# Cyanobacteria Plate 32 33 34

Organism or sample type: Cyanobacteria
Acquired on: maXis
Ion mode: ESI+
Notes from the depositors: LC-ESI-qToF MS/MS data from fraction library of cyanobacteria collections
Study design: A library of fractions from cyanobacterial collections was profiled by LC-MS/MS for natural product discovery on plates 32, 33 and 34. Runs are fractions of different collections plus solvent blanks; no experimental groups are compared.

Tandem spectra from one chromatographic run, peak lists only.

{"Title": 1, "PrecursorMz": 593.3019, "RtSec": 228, "mzs": [93.052, 243.214, 282.984, 289.274, 290.276, 291.279, 327.223, 345.232, 553.235, 554.234, 571.246, 591.330], "intensities": [5, 5, 4, 100, 28, 10, 4, 5, 12, 4, 4, 3]}

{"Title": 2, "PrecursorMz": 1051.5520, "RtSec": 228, "mzs": [230.993, 249.002, 289.274, 290.274, 291.142, 311.256, 312.259, 313.256, 488.291, 489.293, 490.283, 515.280, 532.314, 534.320, 537.271, 538.274, 539.269], "intensities": [6, 5, 16, 9, 6, 45, 17, 3, 17, 3, 8, 4, 7, 4, 100, 30, 6]}

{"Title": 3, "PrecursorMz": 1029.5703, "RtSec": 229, "mzs": [127.144, 155.177, 191.002, 271.267, 289.274, 290.277, 511.256, 512.257, 513.294, 515.288, 516.289, 517.286], "intensities": [3, 3, 2, 3, 100, 15, 6, 3, 3, 27, 8, 2]}

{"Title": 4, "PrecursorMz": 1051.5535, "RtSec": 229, "mzs": [230.995, 249.007, 289.272, 290.269, 291.143, 293.147, 311.255, 312.259, 336.172, 488.288, 489.292, 490.290, 516.290, 517.272, 532.313, 533.311, 537.270, 538.272, 539.272, 540.258], "intensities": [6, 4, 8, 3, 6, 4, 78, 9, 3, 10, 4, 5, 3, 3, 8, 9, 100, 29, 11, 3]}

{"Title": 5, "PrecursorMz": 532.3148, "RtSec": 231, "mzs": [118.086, 119.085, 120.088, 127.041, 170.124, 211.205, 236.145, 263.126, 271.260, 285.243, 289.274, 290.279, 311.257, 327.228, 514.367], "intensities": [24, 27, 9, 5, 5, 6, 9, 15, 7, 8, 100, 22, 6, 7, 6]}

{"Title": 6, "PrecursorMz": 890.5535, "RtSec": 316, "mzs": [886.604, 887.589, 890.552], "intensities": [13, 7, 100]}

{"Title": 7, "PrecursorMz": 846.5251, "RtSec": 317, "mzs": [808.009, 843.556, 846.530], "intensities": [7, 6, 100]}

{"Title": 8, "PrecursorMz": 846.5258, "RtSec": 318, "mzs": [825.525, 842.588, 843.564, 846.524], "intensities": [4, 6, 6, 100]}

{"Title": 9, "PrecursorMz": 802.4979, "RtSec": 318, "mzs": [277.213, 278.217, 798.546, 799.551, 802.500], "intensities": [4, 3, 6, 3, 100]}

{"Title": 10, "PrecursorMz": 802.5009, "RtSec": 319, "mzs": [134.095, 166.090, 287.146, 453.295, 781.516, 786.029, 798.552, 799.556, 802.501], "intensities": [2, 1, 2, 1, 3, 2, 6, 2, 100]}

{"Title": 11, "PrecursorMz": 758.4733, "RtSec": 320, "mzs": [133.089, 154.123, 186.150, 188.053, 189.055, 205.078, 234.192, 260.165, 292.193, 314.281, 464.238, 465.240, 496.265, 497.269, 724.410, 725.416, 726.412, 754.522, 755.526, 756.436, 756.627, 758.475], "intensities": [2, 9, 2, 4, 2, 2, 2, 3, 3, 1, 4, 2, 4, 2, 6, 3, 2, 4, 2, 9, 2, 100]}

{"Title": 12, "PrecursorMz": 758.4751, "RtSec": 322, "mzs": [154.122, 163.113, 170.119, 186.148, 187.156, 188.056, 189.058, 205.080, 208.130, 232.164, 260.167, 292.191, 464.241, 496.261, 497.269, 724.407, 725.415, 737.503, 754.513, 755.531, 756.436, 758.475], "intensities": [8, 2, 2, 2, 1, 3, 2, 1, 1, 1, 3, 2, 4, 2, 2, 5, 2, 2, 4, 4, 12, 100]}

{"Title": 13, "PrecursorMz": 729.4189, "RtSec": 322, "mzs": [458.252, 729.419], "intensities": [5, 100]}

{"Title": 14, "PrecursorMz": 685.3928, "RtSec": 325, "mzs": [313.267, 685.394], "intensities": [5, 100]}

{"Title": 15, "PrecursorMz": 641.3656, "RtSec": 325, "mzs": [639.243, 641.366], "intensities": [5, 100]}

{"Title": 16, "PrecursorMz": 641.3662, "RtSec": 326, "mzs": [639.231, 641.365], "intensities": [5, 100]}

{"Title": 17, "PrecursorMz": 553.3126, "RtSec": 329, "mzs": [299.171, 553.313], "intensities": [5, 100]}

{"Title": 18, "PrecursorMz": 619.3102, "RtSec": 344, "mzs": [121.063, 133.085, 233.187, 234.198, 277.217, 321.245, 455.986, 475.997, 491.268, 492.281, 540.001, 603.411, 604.413, 619.305], "intensities": [32, 83, 90, 23, 42, 25, 23, 18, 25, 20, 20, 100, 89, 56]}

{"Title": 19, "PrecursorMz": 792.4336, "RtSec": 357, "mzs": [259.056, 313.274, 549.282, 581.310, 582.324, 792.434], "intensities": [6, 11, 6, 14, 10, 100]}

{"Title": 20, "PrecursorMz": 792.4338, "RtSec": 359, "mzs": [313.274, 549.289, 581.314, 582.320, 792.433], "intensities": [9, 11, 12, 5, 100]}

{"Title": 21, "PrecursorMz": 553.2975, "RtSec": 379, "mzs": [243.123, 254.104, 287.145, 379.210, 551.357, 551.431, 553.297], "intensities": [7, 4, 6, 4, 43, 6, 100]}

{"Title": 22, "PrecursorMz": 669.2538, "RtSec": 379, "mzs": [504.216, 511.233, 533.213, 534.218, 539.231, 551.217, 553.245, 554.255, 567.224, 568.227, 582.247, 583.246, 584.261, 609.239, 667.237, 669.255], "intensities": [7, 11, 10, 11, 6, 6, 35, 10, 22, 6, 22, 19, 5, 6, 19, 100]}

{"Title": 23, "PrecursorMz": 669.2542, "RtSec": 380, "mzs": [511.233, 521.217, 533.214, 535.192, 537.243, 538.249, 539.224, 553.241, 554.247, 555.244, 565.240, 566.246, 567.221, 568.225, 582.246, 582.342, 583.250, 584.254, 594.229, 595.209, 667.233, 669.255], "intensities": [10, 6, 8, 5, 5, 5, 8, 33, 18, 5, 11, 5, 25, 10, 41, 4, 25, 6, 4, 5, 6, 100]}

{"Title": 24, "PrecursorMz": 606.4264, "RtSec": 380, "mzs": [257.214, 381.298, 606.426], "intensities": [10, 21, 100]}

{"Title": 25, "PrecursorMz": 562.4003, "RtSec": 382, "mzs": [267.158, 268.111, 387.268, 393.207, 522.243, 523.261, 547.238, 562.401], "intensities": [12, 12, 10, 12, 11, 9, 12, 100]}

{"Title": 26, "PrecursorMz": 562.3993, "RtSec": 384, "mzs": [172.097, 205.158, 550.225, 562.400], "intensities": [15, 19, 27, 100]}

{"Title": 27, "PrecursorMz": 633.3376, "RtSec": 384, "mzs": [111.045, 204.058, 267.133, 268.136, 337.099, 337.234, 338.239, 339.154, 340.159, 341.194], "intensities": [5, 6, 67, 12, 12, 8, 4, 100, 28, 7]}

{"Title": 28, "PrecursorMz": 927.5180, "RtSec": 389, "mzs": [161.129, 267.134, 339.154, 340.158, 341.162, 341.204, 380.202, 615.337, 629.297, 630.362, 633.337, 634.343, 635.349, 923.019], "intensities": [2, 7, 100, 17, 4, 3, 2, 1, 2, 1, 18, 8, 2, 1]}

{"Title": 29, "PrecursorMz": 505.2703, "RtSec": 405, "mzs": [323.106, 324.114, 391.237, 473.241, 505.269], "intensities": [19, 6, 6, 7, 100]}

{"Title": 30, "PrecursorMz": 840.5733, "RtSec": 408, "mzs": [837.633, 840.569], "intensities": [16, 100]}

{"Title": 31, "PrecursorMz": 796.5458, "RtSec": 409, "mzs": [465.231, 796.548], "intensities": [8, 100]}

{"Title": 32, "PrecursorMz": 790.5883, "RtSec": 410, "mzs": [133.085, 134.087, 177.114, 313.278, 591.360, 592.357, 773.565, 790.586], "intensities": [44, 9, 14, 9, 17, 5, 5, 100]}

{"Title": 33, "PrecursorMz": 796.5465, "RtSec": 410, "mzs": [792.589, 794.455, 796.547], "intensities": [7, 8, 100]}

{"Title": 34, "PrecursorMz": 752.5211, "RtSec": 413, "mzs": [748.570, 752.525], "intensities": [10, 100]}

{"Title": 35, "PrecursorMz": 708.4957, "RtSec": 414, "mzs": [707.183, 707.360, 707.493, 708.349, 708.407, 708.496], "intensities": [1, 1, 100, 2, 1, 39]}

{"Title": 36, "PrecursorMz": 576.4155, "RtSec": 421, "mzs": [393.211, 576.415], "intensities": [4, 100]}

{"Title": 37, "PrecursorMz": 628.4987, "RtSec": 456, "mzs": [133.085, 150.023, 177.110, 265.169, 319.134, 327.206, 371.223, 415.253, 416.259, 417.252, 611.469, 612.464, 628.499], "intensities": [28, 7, 7, 5, 6, 5, 6, 100, 15, 9, 10, 8, 88]}

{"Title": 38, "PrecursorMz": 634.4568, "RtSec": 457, "mzs": [359.236, 634.458], "intensities": [5, 100]}

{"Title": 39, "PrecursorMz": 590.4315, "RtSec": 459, "mzs": [337.274, 587.456, 590.433], "intensities": [10, 6, 100]}

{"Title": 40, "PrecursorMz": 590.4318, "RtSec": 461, "mzs": [313.276, 334.243, 337.277, 393.206, 590.432], "intensities": [4, 4, 4, 5, 100]}

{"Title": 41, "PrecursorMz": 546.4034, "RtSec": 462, "mzs": [146.114, 546.406], "intensities": [17, 100]}

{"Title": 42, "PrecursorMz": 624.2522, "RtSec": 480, "mzs": [393.970, 431.221, 447.252, 477.229, 478.223, 479.243, 490.233, 491.206, 492.209, 493.209, 501.229, 502.226, 519.239, 524.476, 536.242, 537.244, 563.228, 604.437, 607.431, 621.456, 622.030, 624.248], "intensities": [11, 11, 9, 38, 19, 12, 10, 77, 16, 12, 14, 10, 13, 10, 90, 42, 30, 10, 11, 13, 57, 100]}

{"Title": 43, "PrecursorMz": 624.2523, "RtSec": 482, "mzs": [461.228, 465.226, 477.227, 478.233, 479.234, 491.209, 492.213, 493.218, 501.223, 502.229, 503.205, 504.216, 521.220, 536.239, 537.244, 547.234, 551.265, 563.222, 564.224, 604.431, 622.031, 624.251], "intensities": [9, 9, 41, 21, 15, 72, 24, 10, 16, 16, 14, 11, 10, 82, 31, 11, 13, 21, 11, 22, 36, 100]}

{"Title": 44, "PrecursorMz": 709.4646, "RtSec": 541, "mzs": [667.423, 709.464], "intensities": [2, 100]}

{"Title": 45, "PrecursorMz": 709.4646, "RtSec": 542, "mzs": [313.277, 667.419, 668.418, 709.465], "intensities": [1, 2, 1, 100]}

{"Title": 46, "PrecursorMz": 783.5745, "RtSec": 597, "mzs": [189.016, 281.171, 301.141, 393.298, 394.299, 395.303, 413.266, 414.270, 415.274, 781.487], "intensities": [1, 2, 7, 100, 23, 3, 39, 17, 1, 1]}

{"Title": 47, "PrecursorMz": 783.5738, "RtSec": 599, "mzs": [171.003, 189.012, 281.172, 301.140, 391.291, 393.297, 394.302, 395.302, 413.212, 413.265, 414.271, 415.275, 779.563, 780.567], "intensities": [2, 3, 2, 8, 2, 100, 31, 6, 2, 58, 16, 3, 3, 3]}

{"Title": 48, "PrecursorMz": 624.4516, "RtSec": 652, "mzs": [379.194, 457.992, 495.289, 496.298, 497.298, 621.431, 622.030, 622.436, 622.688, 624.445], "intensities": [2, 2, 10, 3, 2, 100, 3, 67, 2, 2]}

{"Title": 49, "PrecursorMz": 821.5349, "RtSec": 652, "mzs": [328.260, 495.301, 497.311, 549.345, 753.542, 754.552, 821.537], "intensities": [5, 3, 4, 3, 14, 6, 100]}

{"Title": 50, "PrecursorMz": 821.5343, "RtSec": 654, "mzs": [313.276, 495.289, 497.304, 695.389, 753.543, 754.543, 755.547, 821.537], "intensities": [4, 3, 9, 3, 19, 14, 5, 100]}

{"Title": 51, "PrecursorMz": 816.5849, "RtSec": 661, "mzs": [129.057, 183.102, 255.205, 313.275, 314.276, 327.251, 339.293, 495.297, 497.309, 695.398, 753.553, 816.584], "intensities": [54, 41, 31, 81, 48, 47, 49, 35, 56, 35, 93, 100]}

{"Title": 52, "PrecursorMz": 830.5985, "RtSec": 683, "mzs": [111.045, 129.054, 165.115, 166.097, 167.114, 168.106, 327.252, 341.268, 813.569, 830.605], "intensities": [34, 49, 89, 80, 41, 32, 100, 38, 34, 71]}

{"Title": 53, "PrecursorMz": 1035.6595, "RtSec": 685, "mzs": [201.116, 1033.657, 1035.659], "intensities": [8, 6, 100]}

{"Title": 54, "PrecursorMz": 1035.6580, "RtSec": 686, "mzs": [1035.656, 1035.859], "intensities": [100, 5]}

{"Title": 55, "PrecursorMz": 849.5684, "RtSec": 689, "mzs": [142.939, 190.110, 779.557, 780.562, 781.577, 847.619, 849.568], "intensities": [4, 3, 20, 9, 8, 4, 100]}

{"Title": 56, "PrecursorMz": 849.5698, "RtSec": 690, "mzs": [190.108, 523.320, 577.376, 779.564, 780.570, 781.578, 845.645, 847.564, 847.625, 849.572], "intensities": [5, 3, 5, 12, 8, 4, 3, 3, 4, 100]}

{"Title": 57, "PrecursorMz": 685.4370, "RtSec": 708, "mzs": [621.420, 685.437], "intensities": [11, 100]}

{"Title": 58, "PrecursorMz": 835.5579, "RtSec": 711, "mzs": [176.116, 283.265, 311.298, 581.237, 611.459, 709.408, 832.697, 835.559], "intensities": [7, 5, 5, 9, 5, 8, 4, 100]}

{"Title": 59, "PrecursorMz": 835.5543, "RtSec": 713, "mzs": [173.076, 583.248, 612.455, 709.451, 709.560, 832.626, 835.554], "intensities": [6, 5, 6, 4, 6, 6, 100]}

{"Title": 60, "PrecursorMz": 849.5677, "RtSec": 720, "mzs": [129.055, 509.308, 683.630, 779.564, 780.572, 845.607, 847.558, 849.568], "intensities": [6, 5, 5, 16, 9, 8, 7, 100]}

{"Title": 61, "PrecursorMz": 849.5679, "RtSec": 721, "mzs": [497.311, 509.301, 683.629, 779.557, 780.566, 781.573, 847.633, 849.567], "intensities": [7, 9, 7, 25, 12, 5, 5, 100]}

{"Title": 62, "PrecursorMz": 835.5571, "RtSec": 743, "mzs": [164.921, 582.221, 583.249, 584.262, 614.491, 835.557], "intensities": [6, 4, 4, 4, 4, 100]}

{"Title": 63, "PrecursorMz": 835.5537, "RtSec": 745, "mzs": [583.252, 835.555], "intensities": [5, 100]}
